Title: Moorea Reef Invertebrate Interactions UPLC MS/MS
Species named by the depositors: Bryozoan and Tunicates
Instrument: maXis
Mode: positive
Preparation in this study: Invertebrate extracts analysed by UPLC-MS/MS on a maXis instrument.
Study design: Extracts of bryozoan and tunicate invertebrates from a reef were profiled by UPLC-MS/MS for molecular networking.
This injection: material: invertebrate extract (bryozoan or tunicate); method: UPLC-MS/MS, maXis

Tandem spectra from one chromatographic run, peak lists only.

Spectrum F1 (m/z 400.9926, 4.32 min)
(141.1062, 17)
(185.1292, 15)
(230.0172, 40)
(231.0141, 100)
(232.0171, 27)
(233.0325, 17)
(239.0128, 59)
(246.9677, 21)
(278.8803, 17)
(280.8734, 17)
(294.8577, 23)
(295.3702, 19)
(295.9208, 27)
(297.1469, 19)
(299.8823, 17)
(309.1037, 18)
(312.8953, 21)
(320.3842, 21)
(321.9385, 17)
(323.9506, 16)
(325.9081, 21)
(326.9359, 19)
(330.3866, 24)
(338.9077, 18)
(358.8480, 16)
(372.9355, 19)
(377.9272, 17)
(399.3049, 17)

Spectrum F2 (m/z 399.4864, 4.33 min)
(131.0888, 22)
(204.1052, 24)
(206.9423, 27)
(229.7649, 29)
(230.0176, 23)
(231.0156, 100)
(232.0129, 39)
(232.9354, 29)
(239.0168, 56)
(240.0157, 23)
(276.8868, 21)
(286.2331, 31)
(304.2032, 25)
(313.8777, 23)
(317.2306, 31)
(323.9418, 33)
(325.9431, 24)
(326.9323, 24)
(327.1805, 22)
(333.1508, 25)
(336.3239, 23)
(337.9381, 21)
(339.9398, 24)
(341.3911, 23)
(359.8585, 29)
(359.8886, 21)
(378.9322, 22)
(380.9016, 22)

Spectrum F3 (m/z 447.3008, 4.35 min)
(143.0340, 83)
(145.0127, 78)
(164.8372, 79)
(174.0061, 69)
(176.0718, 91)
(191.0239, 72)
(209.1231, 78)
(236.9203, 86)
(239.9393, 88)
(245.0746, 67)
(254.1019, 100)
(260.2032, 65)
(291.0965, 71)
(309.8707, 62)
(320.2568, 72)
(336.1643, 69)
(339.3957, 59)
(341.2229, 59)
(342.8820, 69)
(350.8386, 78)
(368.8914, 81)
(372.0919, 83)
(379.8552, 65)
(386.8922, 76)
(403.0865, 79)
(406.2433, 76)
(432.2306, 83)
(444.3643, 64)

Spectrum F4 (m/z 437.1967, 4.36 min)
(137.0977, 21)
(145.1014, 18)
(161.1023, 21)
(185.0593, 23)
(192.0893, 28)
(267.0072, 28)
(282.8921, 21)
(295.9421, 30)
(298.0192, 19)
(302.8802, 22)
(304.1346, 21)
(320.9193, 22)
(336.9124, 19)
(346.8600, 24)
(349.1828, 20)
(356.8811, 27)
(358.8715, 21)
(361.8505, 21)
(362.0397, 22)
(364.2608, 20)
(369.8777, 23)
(373.3476, 23)
(389.8516, 21)
(394.0532, 19)
(396.8931, 19)
(399.4927, 20)
(410.8828, 23)
(437.1960, 100)

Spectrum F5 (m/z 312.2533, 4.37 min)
(80.0904, 27)
(127.0110, 52)
(156.8916, 42)
(191.0184, 32)
(193.9407, 28)
(218.9519, 47)
(221.1411, 42)
(222.9193, 31)
(226.9493, 37)
(231.2482, 36)
(234.0027, 31)
(234.1579, 36)
(234.9346, 29)
(240.9262, 33)
(246.9433, 36)
(254.1336, 30)
(257.0718, 43)
(258.8974, 57)
(258.9292, 34)
(260.9096, 33)
(260.9321, 39)
(274.9203, 41)
(276.9127, 72)
(278.0987, 34)
(278.9052, 44)
(286.9274, 29)
(294.9165, 100)
(295.2000, 32)

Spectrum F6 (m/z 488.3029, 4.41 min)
(95.0870, 12)
(160.1192, 10)
(187.1485, 9)
(197.0636, 10)
(220.9281, 10)
(237.8764, 9)
(280.1322, 16)
(297.2745, 9)
(320.8871, 12)
(332.8648, 11)
(334.3361, 13)
(345.9308, 9)
(350.3917, 9)
(358.8978, 9)
(362.8083, 9)
(368.8956, 9)
(377.2211, 11)
(385.0283, 12)
(387.0291, 10)
(388.2078, 10)
(388.3449, 12)
(413.2680, 11)
(413.3093, 15)
(414.3977, 10)
(428.8588, 11)
(470.2851, 14)
(474.2411, 10)
(488.2975, 100)

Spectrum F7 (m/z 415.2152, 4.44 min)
(106.0839, 24)
(119.0844, 100)
(143.0719, 20)
(159.0789, 26)
(169.0955, 22)
(172.0987, 28)
(174.1294, 26)
(197.2060, 24)
(241.1082, 24)
(244.2438, 35)
(274.9729, 24)
(278.9084, 29)
(281.2083, 23)
(301.1310, 26)
(302.8765, 26)
(305.1411, 26)
(312.8642, 29)
(317.8479, 29)
(320.8763, 38)
(333.1478, 22)
(341.2344, 19)
(342.2302, 21)
(347.1636, 26)
(350.1160, 24)
(357.1213, 24)
(381.8189, 20)
(392.8495, 31)
(401.1160, 22)

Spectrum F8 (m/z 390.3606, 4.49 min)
(141.0685, 33)
(149.0237, 48)
(175.1594, 43)
(188.9561, 37)
(221.0814, 37)
(242.9179, 43)
(246.1369, 37)
(257.9616, 32)
(267.9271, 50)
(270.9245, 43)
(279.1490, 38)
(292.9040, 35)
(294.8713, 46)
(304.8950, 37)
(306.0585, 32)
(307.9019, 37)
(311.1773, 45)
(328.3256, 44)
(329.0973, 37)
(329.3282, 33)
(331.9648, 37)
(336.9132, 40)
(338.8895, 34)
(339.4023, 49)
(355.8777, 34)
(356.0015, 43)
(356.9102, 35)
(390.3579, 100)

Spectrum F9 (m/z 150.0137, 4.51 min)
(116.9353, 100)
(128.0618, 36)
(133.0729, 41)
(134.0820, 43)
(134.9394, 73)

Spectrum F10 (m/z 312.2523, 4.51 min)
(129.9212, 33)
(132.0836, 34)
(136.0654, 31)
(158.9362, 36)
(200.1436, 32)
(222.9147, 41)
(222.9395, 44)
(225.8564, 39)
(238.8862, 32)
(242.9055, 40)
(245.9092, 40)
(247.9000, 32)
(250.9123, 31)
(251.8994, 44)
(253.9396, 32)
(254.8755, 37)
(268.9275, 48)
(269.8709, 31)
(269.9494, 36)
(274.8998, 31)
(276.9062, 100)
(277.9123, 32)
(286.9065, 31)
(288.9247, 34)
(290.9126, 31)
(294.9123, 45)
(295.9133, 37)
(296.1261, 32)

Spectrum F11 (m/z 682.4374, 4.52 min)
(104.1059, 8)
(194.1729, 12)
(214.1950, 9)
(319.0470, 10)
(325.8830, 9)
(372.7397, 9)
(381.8377, 9)
(390.9628, 8)
(398.8678, 13)
(437.1145, 11)
(437.1920, 100)
(438.1932, 37)
(439.2004, 14)
(439.9676, 9)
(440.2180, 10)
(440.3849, 8)
(473.7422, 8)
(498.1620, 11)
(522.7134, 8)
(542.4962, 9)
(543.4788, 9)
(544.8057, 11)
(548.8475, 11)
(556.5816, 10)
(579.7397, 12)
(588.1893, 9)
(596.6854, 11)
(680.4502, 10)

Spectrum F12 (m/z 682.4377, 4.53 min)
(267.1564, 10)
(274.2970, 7)
(285.1711, 9)
(329.1842, 8)
(329.9678, 7)
(336.0582, 6)
(357.2113, 10)
(436.1923, 6)
(436.3502, 10)
(437.1925, 100)
(438.1947, 21)
(439.1938, 12)
(450.2909, 8)
(478.3035, 11)
(484.8199, 8)
(520.9421, 8)
(523.7936, 12)
(524.4617, 7)
(524.7533, 7)
(542.5036, 8)
(543.5073, 7)
(550.2352, 8)
(575.0042, 9)
(577.2767, 7)
(583.7653, 10)
(592.7524, 8)
(599.6876, 10)
(616.7277, 10)

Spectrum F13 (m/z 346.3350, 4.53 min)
(104.0959, 32)
(107.0900, 31)
(116.0697, 19)
(119.0869, 22)
(133.0868, 24)
(135.0559, 22)
(188.0636, 24)
(199.0901, 23)
(215.1715, 20)
(232.8385, 29)
(234.9099, 26)
(240.2626, 18)
(241.1143, 24)
(241.2656, 28)
(253.1355, 22)
(253.1671, 23)
(258.2527, 18)
(272.9316, 24)
(284.2929, 100)
(284.3454, 27)
(285.2738, 21)
(285.2970, 23)
(286.1460, 17)
(287.1596, 21)
(303.3196, 20)
(317.2983, 22)
(337.8800, 19)
(346.3298, 36)

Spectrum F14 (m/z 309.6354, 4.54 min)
(112.0489, 30)
(133.0708, 25)
(158.8957, 35)
(162.0097, 29)
(167.0739, 63)
(186.9252, 34)
(198.1739, 25)
(202.9931, 37)
(207.0370, 45)
(219.9062, 29)
(234.1789, 50)
(237.0425, 16)
(242.9151, 37)
(245.9251, 37)
(248.9348, 41)
(250.9063, 39)
(252.9456, 35)
(253.1988, 39)
(260.0682, 27)
(268.9209, 30)
(269.9203, 48)
(276.9156, 45)
(286.9405, 32)
(290.9774, 39)
(291.8942, 34)
(294.9202, 100)
(295.1928, 30)

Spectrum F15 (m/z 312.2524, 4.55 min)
(131.0002, 42)
(134.9380, 36)
(159.1140, 45)
(172.9921, 32)
(199.1126, 42)
(209.1948, 47)
(212.1278, 36)
(212.1999, 36)
(216.9931, 41)
(235.1326, 35)
(239.9330, 41)
(242.0170, 39)
(246.9056, 28)
(254.2824, 35)
(258.9167, 45)
(260.9319, 34)
(263.9122, 32)
(269.9230, 62)
(270.9081, 44)
(276.9095, 79)
(277.9068, 41)
(278.8983, 38)
(286.8984, 36)
(292.9044, 37)
(294.9195, 100)
(296.9075, 41)
(297.3257, 35)
(297.9228, 40)

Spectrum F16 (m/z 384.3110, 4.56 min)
(138.9741, 22)
(159.1115, 30)
(160.0260, 29)
(163.0748, 25)
(171.1138, 26)
(202.2118, 18)
(219.9653, 35)
(265.1058, 38)
(270.9081, 37)
(272.8858, 31)
(282.1363, 32)
(282.2632, 25)
(300.8922, 14)
(305.8641, 19)
(313.2097, 28)
(314.2025, 27)
(314.8409, 17)
(316.8699, 22)
(319.6731, 31)
(331.2083, 16)
(331.2518, 28)
(336.9084, 19)
(341.2434, 32)
(365.9022, 16)
(367.1703, 21)
(384.3081, 100)

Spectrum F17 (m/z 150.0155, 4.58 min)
(110.0097, 31)
(116.9287, 32)
(121.0286, 26)
(134.9456, 100)
(135.1044, 38)

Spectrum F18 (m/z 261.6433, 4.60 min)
(106.0838, 31)
(114.0175, 45)
(144.0012, 32)
(152.9516, 34)
(159.1164, 34)
(163.0264, 47)
(163.1128, 36)
(177.0177, 32)
(178.0884, 50)
(199.0929, 51)
(200.1973, 35)
(200.9212, 29)
(202.0873, 33)
(214.2185, 29)
(216.9490, 46)
(218.9441, 41)
(222.1090, 30)
(226.9190, 100)
(228.2242, 51)
(229.9310, 28)
(235.9506, 29)
(236.9501, 39)
(238.1124, 51)
(238.9480, 42)
(244.9322, 52)
(252.9520, 29)
(253.7117, 44)
(254.9475, 51)

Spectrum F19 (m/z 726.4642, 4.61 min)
(133.0570, 48)
(134.9957, 44)
(166.0804, 40)
(200.9889, 43)
(241.2038, 33)
(305.1791, 38)
(312.2500, 100)
(313.2581, 42)
(360.9010, 39)
(419.1887, 22)
(437.1878, 34)
(476.8300, 37)
(510.2772, 47)
(515.7617, 38)
(517.7782, 42)
(523.3344, 46)
(532.8165, 46)
(570.2447, 17)
(575.7579, 39)
(597.5512, 13)
(603.1360, 14)
(606.7414, 20)
(617.7455, 26)
(629.3873, 32)
(640.7501, 24)
(646.6592, 35)
(677.0309, 49)
(680.2382, 44)

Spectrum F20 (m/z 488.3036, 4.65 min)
(91.0387, 5)
(146.0995, 4)
(171.0590, 4)
(199.1490, 5)
(276.2241, 4)
(300.2341, 4)
(312.9942, 4)
(332.8572, 4)
(357.4106, 4)
(373.3125, 5)
(382.8415, 5)
(392.8284, 8)
(402.4394, 4)
(408.8930, 5)
(413.2718, 15)
(414.2879, 4)
(426.3495, 4)
(429.3156, 4)
(430.8501, 4)
(431.2741, 4)
(432.2838, 5)
(437.1523, 4)
(446.8650, 10)
(454.8988, 4)
(470.2885, 10)
(471.2933, 4)
(485.2842, 4)
(488.2974, 100)

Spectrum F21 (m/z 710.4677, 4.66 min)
(157.1356, 10)
(201.1158, 12)
(268.1553, 20)
(274.2805, 10)
(294.1412, 19)
(296.2565, 21)
(298.2626, 14)
(300.8789, 13)
(340.0808, 7)
(388.3954, 19)
(393.2475, 15)
(403.9810, 11)
(437.1898, 100)
(438.1951, 42)
(438.6674, 7)
(439.2174, 9)
(471.1617, 13)
(497.4436, 12)
(500.8386, 18)
(524.7668, 9)
(527.3169, 16)
(529.2461, 12)
(533.2528, 9)
(553.8124, 13)
(559.8152, 17)
(595.2440, 7)
(600.5548, 16)
(604.7881, 11)

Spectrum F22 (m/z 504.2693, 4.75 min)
(112.0763, 5)
(158.0821, 4)
(175.1519, 4)
(193.1215, 4)
(215.0900, 5)
(291.1676, 6)
(297.2641, 4)
(299.1188, 6)
(347.1340, 5)
(347.3638, 4)
(359.2369, 4)
(362.8347, 4)
(385.8521, 4)
(399.1825, 4)
(402.0248, 5)
(411.0358, 5)
(413.2566, 4)
(446.8580, 4)
(447.1987, 5)
(453.7418, 5)
(460.3923, 5)
(461.3316, 5)
(468.8164, 4)
(486.2459, 4)
(489.3196, 4)
(490.3144, 4)
(502.3183, 4)
(504.2628, 100)

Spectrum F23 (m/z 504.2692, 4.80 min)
(121.0987, 58)
(139.0186, 61)
(158.0270, 57)
(170.1291, 69)
(212.9193, 70)
(231.0968, 75)
(239.1049, 69)
(262.1187, 66)
(297.2640, 85)
(313.1140, 100)
(321.8674, 58)
(329.0797, 90)
(331.1287, 58)
(334.0522, 55)
(344.9140, 55)
(356.8507, 61)
(370.8802, 58)
(389.8434, 57)
(394.1791, 55)
(400.8491, 73)
(420.6725, 57)
(424.9791, 61)
(432.6894, 70)
(438.8593, 61)
(448.1917, 61)
(486.2471, 94)
(487.2932, 79)
(501.2751, 69)

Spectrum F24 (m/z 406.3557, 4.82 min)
(105.0743, 22)
(131.0685, 16)
(132.0997, 20)
(149.0399, 18)
(156.0778, 19)
(194.1066, 21)
(201.0509, 19)
(213.2328, 15)
(219.0840, 17)
(221.9786, 20)
(229.8677, 25)
(256.2589, 19)
(265.1834, 17)
(284.8655, 16)
(288.9419, 21)
(292.2239, 23)
(296.2546, 16)
(300.2871, 100)
(300.8548, 19)
(301.2814, 16)
(317.1779, 17)
(318.8982, 16)
(320.8796, 15)
(321.8423, 24)
(330.8497, 17)
(332.1101, 20)
(333.3545, 16)
(344.3118, 37)

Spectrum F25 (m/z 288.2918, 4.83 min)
(102.0905, 34)
(105.0722, 33)
(106.0940, 43)
(110.9755, 26)
(135.0488, 31)
(151.0620, 28)
(153.0880, 32)
(168.9247, 24)
(174.8990, 29)
(183.0717, 41)
(184.0726, 36)
(194.9066, 28)
(201.0762, 71)
(202.0815, 43)
(204.0371, 28)
(210.8808, 32)
(212.9278, 36)
(219.0893, 27)
(226.2482, 35)
(228.2300, 33)
(233.1571, 38)
(234.1483, 29)
(237.1003, 28)
(242.2563, 34)
(264.9252, 36)
(267.9597, 29)
(270.3123, 28)
(288.2899, 100)

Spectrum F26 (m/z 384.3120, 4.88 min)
(149.0933, 15)
(193.1047, 6)
(225.0979, 9)
(242.9025, 15)
(251.1803, 11)
(253.1543, 13)
(259.9782, 13)
(261.1340, 8)
(263.2274, 6)
(269.9299, 10)
(270.9275, 16)
(273.7338, 5)
(279.1938, 7)
(288.9857, 11)
(295.1038, 9)
(295.1926, 9)
(302.8969, 15)
(310.9004, 6)
(329.8953, 17)
(331.2840, 9)
(334.3610, 15)
(336.9190, 13)
(346.9149, 9)
(354.8693, 11)
(359.2429, 9)
(361.2712, 9)
(369.0588, 11)
(384.3085, 100)

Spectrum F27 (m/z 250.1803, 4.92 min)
(55.8999, 29)
(101.0802, 21)
(107.0858, 30)
(124.9725, 21)
(128.9819, 27)
(130.0639, 34)
(132.9927, 24)
(135.0789, 20)
(162.9095, 29)
(165.9753, 28)
(178.0989, 17)
(189.0959, 25)
(194.9498, 39)
(196.0539, 32)
(198.9306, 100)
(208.9501, 29)
(212.9133, 23)
(216.9346, 29)
(230.9273, 29)
(234.9469, 69)
(237.8791, 13)
(238.8894, 36)

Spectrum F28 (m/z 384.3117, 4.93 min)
(60.9148, 12)
(133.1028, 10)
(144.9813, 13)
(157.0183, 13)
(158.1494, 14)
(175.0148, 8)
(176.9329, 10)
(183.0406, 13)
(184.1185, 9)
(222.1207, 9)
(265.9255, 11)
(279.8322, 10)
(280.8445, 10)
(300.9029, 13)
(313.2038, 20)
(315.1477, 11)
(316.9156, 10)
(317.2839, 11)
(318.8766, 12)
(320.8759, 11)
(331.2188, 12)
(351.1696, 11)
(353.8733, 11)
(357.8580, 12)
(360.8592, 14)
(366.3014, 11)
(369.2957, 9)
(384.3071, 100)

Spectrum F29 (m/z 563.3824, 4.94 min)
(104.1040, 10)
(184.0732, 24)
(243.0854, 7)
(263.8860, 9)
(301.8870, 12)
(325.2838, 8)
(329.1335, 8)
(352.0125, 11)
(354.2326, 7)
(355.0453, 10)
(367.2880, 9)
(370.8837, 10)
(377.1728, 8)
(394.1353, 13)
(399.3289, 9)
(404.8487, 7)
(416.8664, 9)
(417.8376, 8)
(430.7838, 10)
(444.8625, 7)
(461.1430, 7)
(484.8722, 7)
(520.8510, 8)
(546.2461, 8)
(547.3298, 7)
(560.0925, 8)
(561.3713, 7)
(563.3749, 100)

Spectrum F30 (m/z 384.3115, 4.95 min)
(129.0542, 16)
(144.1038, 11)
(147.0844, 16)
(173.1412, 16)
(175.0885, 9)
(200.0847, 14)
(209.1170, 15)
(222.0201, 12)
(237.1282, 12)
(250.9346, 8)
(268.8364, 11)
(273.8623, 14)
(276.2670, 11)
(278.9247, 11)
(282.8816, 13)
(284.0905, 12)
(291.1776, 13)
(315.2714, 10)
(317.9327, 12)
(325.9228, 10)
(326.3323, 10)
(329.8882, 14)
(331.2190, 11)
(332.2659, 9)
(333.2383, 13)
(359.2478, 11)
(382.2968, 10)
(384.3062, 100)

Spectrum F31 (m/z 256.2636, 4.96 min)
(91.0501, 22)
(110.9735, 22)
(114.0918, 22)
(123.0787, 22)
(140.9812, 31)
(141.1206, 26)
(161.0541, 28)
(169.0515, 28)
(174.1949, 30)
(184.0862, 27)
(188.0254, 23)
(190.9522, 24)
(191.0319, 23)
(200.9409, 30)
(203.1404, 25)
(212.9600, 22)
(214.9177, 22)
(217.9462, 24)
(218.9382, 22)
(227.1107, 29)
(230.9304, 25)
(233.7438, 31)
(234.9439, 52)
(235.9441, 23)
(236.9139, 28)
(236.9465, 41)
(241.2656, 22)
(256.2610, 100)

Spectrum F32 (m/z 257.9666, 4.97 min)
(107.0879, 41)
(113.0913, 30)
(123.0809, 30)
(132.0334, 41)
(133.9901, 31)
(135.0789, 37)
(142.0198, 30)
(146.0154, 42)
(153.0241, 38)
(153.9530, 33)
(172.0646, 35)
(177.0753, 38)
(182.1135, 34)
(191.0374, 31)
(198.9364, 32)
(202.2170, 37)
(208.0771, 32)
(213.9158, 30)
(216.9285, 33)
(219.9445, 33)
(222.9368, 32)
(236.1216, 32)
(237.9467, 30)
(240.0283, 35)
(241.2656, 31)
(247.2337, 49)
(252.9556, 33)
(256.2624, 100)

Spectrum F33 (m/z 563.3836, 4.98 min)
(104.1102, 8)
(140.1441, 5)
(184.0701, 17)
(185.0752, 6)
(221.1792, 7)
(288.9182, 5)
(323.3820, 5)
(325.8475, 5)
(338.3701, 5)
(353.8398, 4)
(356.1595, 4)
(366.8614, 4)
(376.1848, 5)
(396.8885, 5)
(405.8661, 6)
(417.8459, 5)
(422.8576, 4)
(425.1839, 5)
(468.2434, 5)
(473.3834, 5)
(477.8207, 4)
(495.1971, 4)
(502.3754, 5)
(528.3130, 4)
(534.9260, 4)
(560.3518, 5)
(561.3747, 6)
(563.3760, 100)

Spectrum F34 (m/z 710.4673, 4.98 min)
(176.0848, 5)
(177.1633, 6)
(187.1483, 6)
(223.8613, 5)
(235.0989, 4)
(257.1193, 4)
(296.2639, 4)
(297.2639, 6)
(401.9088, 6)
(436.8821, 5)
(437.1920, 100)
(437.2626, 5)
(437.4393, 4)
(438.1948, 23)
(438.2634, 5)
(439.1950, 10)
(440.1988, 5)
(441.1161, 4)
(450.7890, 5)
(498.4156, 5)
(514.7639, 5)
(534.8386, 5)
(633.6758, 4)
(635.9460, 7)
(650.7473, 4)
(663.2733, 5)
(675.8412, 5)
(708.4014, 8)

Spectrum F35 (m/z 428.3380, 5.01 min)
(91.0520, 39)
(130.9956, 50)
(136.1049, 46)
(138.1241, 39)
(181.9498, 37)
(184.0754, 46)
(185.0942, 35)
(187.1618, 38)
(196.2155, 43)
(216.1178, 46)
(243.0204, 50)
(243.1321, 49)
(279.0975, 44)
(313.2053, 49)
(327.8863, 41)
(329.8918, 100)
(336.1602, 35)
(346.9040, 40)
(351.1511, 45)
(361.4112, 49)
(371.8459, 44)
(384.9185, 44)
(387.8468, 47)
(397.8758, 40)
(409.3475, 59)
(410.0359, 34)
(426.2057, 38)
(426.2344, 60)

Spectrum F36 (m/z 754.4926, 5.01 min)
(187.1074, 27)
(227.1167, 18)
(308.1256, 10)
(312.9941, 12)
(340.2809, 100)
(341.2823, 15)
(342.2901, 21)
(372.8553, 16)
(418.8670, 17)
(424.8271, 24)
(437.1968, 40)
(438.1834, 22)
(438.1985, 17)
(460.3022, 16)
(500.8385, 15)
(526.8009, 24)
(540.2338, 11)
(578.5101, 13)
(582.0316, 17)
(582.7228, 13)
(592.8201, 10)
(594.7636, 23)
(604.7147, 14)
(640.7601, 16)
(648.9575, 13)
(653.1545, 9)
(701.1411, 16)
(720.7361, 11)

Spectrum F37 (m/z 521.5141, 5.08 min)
(104.1060, 52)
(109.0833, 44)
(111.0447, 53)
(264.9017, 45)
(298.2729, 49)
(309.0795, 39)
(346.7150, 45)
(358.4152, 63)
(360.1682, 47)
(368.8794, 55)
(376.8601, 40)
(379.2307, 42)
(390.9238, 52)
(391.8564, 41)
(394.8742, 44)
(424.4787, 100)
(440.3268, 56)
(444.4768, 46)
(454.8224, 53)
(455.2382, 39)
(480.4808, 44)
(492.8143, 43)
(504.2718, 52)
(507.4793, 39)
(507.5510, 42)
(516.5117, 43)
(519.2818, 39)
(519.4404, 39)

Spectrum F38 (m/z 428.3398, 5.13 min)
(119.0842, 76)
(124.0648, 44)
(124.9881, 43)
(125.0126, 44)
(129.0678, 41)
(133.0607, 56)
(135.0836, 38)
(140.9553, 46)
(161.1274, 37)
(167.1150, 35)
(175.0701, 50)
(195.1277, 40)
(211.1092, 53)
(222.0468, 56)
(226.2035, 35)
(242.9120, 35)
(267.1531, 49)
(271.0815, 51)
(287.2371, 38)
(296.2554, 100)
(297.2615, 44)
(329.2781, 42)
(344.9028, 54)
(350.8680, 34)
(355.2630, 80)
(377.8610, 52)
(378.2554, 39)
(380.2098, 42)

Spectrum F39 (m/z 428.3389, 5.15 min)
(109.0771, 12)
(123.1272, 9)
(133.0684, 10)
(135.0798, 23)
(143.0861, 15)
(145.0221, 10)
(148.0025, 12)
(149.0423, 9)
(150.0469, 10)
(201.1750, 12)
(210.1277, 12)
(219.0840, 9)
(228.2271, 15)
(241.1544, 9)
(242.1004, 10)
(243.0235, 14)
(252.9171, 11)
(285.2382, 9)
(292.3666, 8)
(314.2045, 16)
(331.8455, 10)
(345.2315, 10)
(357.2075, 11)
(357.3015, 11)
(363.8390, 9)
(396.2072, 9)
(422.2279, 10)
(428.3357, 100)

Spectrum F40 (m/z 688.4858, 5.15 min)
(185.0211, 6)
(220.9633, 7)
(259.1041, 5)
(260.1483, 6)
(274.2726, 100)
(275.2761, 7)
(275.3205, 9)
(276.2835, 6)
(296.2551, 22)
(297.2623, 7)
(313.0469, 6)
(340.2782, 9)
(365.2821, 8)
(365.3163, 6)
(370.8838, 7)
(433.8732, 8)
(437.8429, 7)
(454.8054, 8)
(459.1976, 6)
(461.7884, 7)
(555.7893, 6)
(582.3915, 6)
(598.7720, 6)
(604.7636, 6)
(611.9997, 7)
(614.8914, 6)
(632.8549, 6)
(686.2793, 8)

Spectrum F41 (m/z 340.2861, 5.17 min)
(105.0742, 19)
(109.1024, 27)
(136.9345, 25)
(167.1046, 16)
(174.1948, 17)
(184.9642, 21)
(195.9703, 24)
(212.9191, 19)
(223.9148, 21)
(224.9040, 17)
(230.2447, 21)
(231.0845, 19)
(233.1147, 26)
(240.2310, 100)
(257.2563, 32)
(269.0973, 14)
(272.0483, 16)
(276.9848, 23)
(289.9196, 18)
(294.9159, 17)
(298.8845, 21)
(309.7931, 21)
(313.2650, 19)
(322.8813, 22)
(325.1153, 18)
(330.8787, 15)
(332.0846, 20)
(333.0603, 18)

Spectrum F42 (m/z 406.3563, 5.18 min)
(99.9357, 12)
(105.0701, 12)
(132.0974, 21)
(164.1227, 13)
(190.1395, 12)
(192.1055, 12)
(240.2656, 12)
(251.0826, 12)
(252.9202, 14)
(256.2651, 10)
(260.9123, 15)
(265.1963, 11)
(290.2042, 10)
(300.2882, 100)
(301.2961, 35)
(309.9157, 11)
(313.2193, 10)
(323.2352, 16)
(327.0908, 10)
(340.1137, 12)
(340.8661, 11)
(344.3145, 52)
(345.3188, 32)
(356.2757, 13)
(360.3607, 12)
(377.2733, 10)
(388.3561, 12)
(406.3516, 83)

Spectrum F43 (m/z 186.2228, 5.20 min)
(97.9888, 23)
(100.9583, 29)
(104.9598, 38)
(114.9559, 35)
(115.9668, 43)
(116.9283, 38)
(120.9476, 25)
(121.0613, 30)
(124.9724, 100)
(125.9370, 45)
(128.0506, 47)
(132.9422, 29)
(133.9798, 44)
(134.1281, 16)
(134.9448, 25)
(134.9725, 47)
(135.9749, 36)
(138.9687, 45)
(141.9795, 38)
(142.9790, 12)
(145.0316, 35)
(145.0603, 26)
(147.0892, 31)
(152.9576, 50)
(158.9909, 23)
(172.9710, 36)
(174.9879, 31)

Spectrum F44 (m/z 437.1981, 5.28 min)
(93.0673, 3)
(109.1022, 3)
(137.0582, 3)
(182.7961, 5)
(193.1797, 3)
(259.0944, 3)
(274.8906, 3)
(277.2435, 4)
(280.8984, 3)
(298.9091, 3)
(303.1215, 12)
(304.1033, 4)
(304.1345, 3)
(305.1156, 3)
(308.1750, 4)
(324.2884, 3)
(326.9475, 4)
(329.3241, 3)
(345.8273, 4)
(358.3743, 4)
(361.2983, 3)
(371.7659, 3)
(377.1928, 3)
(390.8536, 3)
(392.2626, 3)
(396.8455, 3)
(401.1761, 4)
(437.1919, 100)

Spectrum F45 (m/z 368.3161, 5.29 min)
(105.0785, 15)
(118.0820, 17)
(135.1184, 13)
(136.0402, 15)
(159.1242, 18)
(163.1130, 18)
(163.9753, 14)
(199.0117, 17)
(227.1081, 18)
(227.9001, 15)
(239.8993, 20)
(241.0868, 15)
(251.0957, 24)
(262.8601, 13)
(267.1762, 13)
(269.2707, 13)
(271.2063, 15)
(281.1785, 16)
(298.1153, 16)
(318.8986, 16)
(319.0797, 21)
(322.0569, 14)
(341.2266, 15)
(345.2616, 17)
(351.0435, 16)
(352.3245, 18)
(353.3653, 14)
(368.3137, 100)

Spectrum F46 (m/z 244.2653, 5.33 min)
(97.9989, 81)
(103.0558, 48)
(105.0664, 62)
(107.0812, 72)
(110.9717, 59)
(112.9954, 78)
(114.0306, 100)
(125.0974, 62)
(130.0802, 66)
(131.0347, 33)
(141.0714, 83)
(142.0819, 64)
(143.0794, 62)
(144.0875, 66)
(145.9894, 83)
(147.0825, 52)
(153.0467, 52)
(155.0536, 64)
(169.0546, 64)
(176.8965, 58)
(178.9472, 97)
(183.1031, 64)
(184.0786, 19)
(184.9648, 67)
(185.0162, 45)
(190.8758, 55)
(230.9341, 72)
(234.9532, 61)

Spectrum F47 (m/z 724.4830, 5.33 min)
(136.0775, 8)
(294.1796, 7)
(304.1905, 6)
(320.1897, 7)
(341.6645, 6)
(354.2862, 5)
(424.8325, 8)
(437.1203, 6)
(437.1930, 100)
(437.2908, 8)
(438.0315, 6)
(438.1980, 16)
(439.1890, 18)
(440.9820, 6)
(456.2203, 6)
(489.2105, 7)
(507.9020, 8)
(514.9503, 6)
(551.0792, 6)
(560.7489, 8)
(561.7526, 6)
(572.7235, 5)
(622.7601, 5)
(624.3395, 6)
(634.7045, 6)
(682.4674, 5)
(688.7116, 6)
(692.4173, 5)

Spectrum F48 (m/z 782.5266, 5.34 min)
(104.0516, 10)
(184.0813, 16)
(268.3385, 18)
(298.0436, 9)
(299.2122, 13)
(367.1635, 15)
(368.3131, 100)
(368.3585, 13)
(369.3199, 10)
(369.3543, 6)
(370.3196, 9)
(391.2357, 13)
(404.2620, 10)
(415.2167, 9)
(437.1974, 19)
(438.1980, 5)
(461.5120, 4)
(489.2897, 15)
(491.0732, 7)
(518.3093, 12)
(533.6723, 5)
(577.5459, 8)
(616.7589, 8)
(636.3190, 16)
(661.7394, 8)
(702.7398, 13)
(717.6765, 8)
(762.4236, 10)

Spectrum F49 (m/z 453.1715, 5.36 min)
(64.9842, 60)
(122.9467, 60)
(191.0270, 81)
(210.1861, 58)
(229.1964, 67)
(242.9251, 46)
(256.2565, 66)
(263.0605, 58)
(266.0627, 88)
(267.0174, 46)
(301.1455, 46)
(322.3216, 100)
(332.0168, 73)
(332.3903, 54)
(336.0409, 57)
(351.6519, 69)
(360.0071, 93)
(363.8288, 81)
(365.1973, 69)
(370.8889, 78)
(390.8701, 82)
(396.2244, 46)
(404.8662, 55)
(414.8396, 55)
(427.2137, 63)
(432.8785, 57)
(433.3072, 46)
(451.2170, 49)

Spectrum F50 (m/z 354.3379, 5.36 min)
(105.0196, 21)
(105.0746, 27)
(106.0917, 21)
(109.0650, 24)
(110.1039, 23)
(138.0521, 20)
(149.0210, 29)
(173.9566, 36)
(174.9549, 24)
(176.0906, 29)
(180.8467, 21)
(188.9708, 18)
(194.2014, 30)
(194.9101, 49)
(196.9133, 26)
(212.9169, 44)
(224.1031, 17)
(226.8807, 25)
(245.8479, 26)
(248.9366, 36)
(252.2541, 21)
(274.2682, 23)
(286.0694, 21)
(296.9322, 25)
(334.2349, 24)
(336.2816, 20)
(336.3351, 31)
(354.3345, 100)

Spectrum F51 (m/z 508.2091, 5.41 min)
(121.1010, 22)
(175.0124, 21)
(216.0479, 20)
(227.0271, 23)
(236.8836, 21)
(260.0244, 52)
(263.1310, 21)
(280.0357, 23)
(306.0244, 26)
(310.2688, 38)
(314.0546, 21)
(318.0313, 25)
(321.1294, 20)
(336.0450, 70)
(337.0108, 23)
(383.1845, 24)
(416.8347, 24)
(429.1513, 31)
(429.9716, 21)
(430.1614, 30)
(437.2020, 26)
(446.8413, 24)
(463.8557, 22)
(482.8561, 22)
(490.2001, 22)
(491.1888, 39)
(492.1970, 23)
(508.2036, 100)
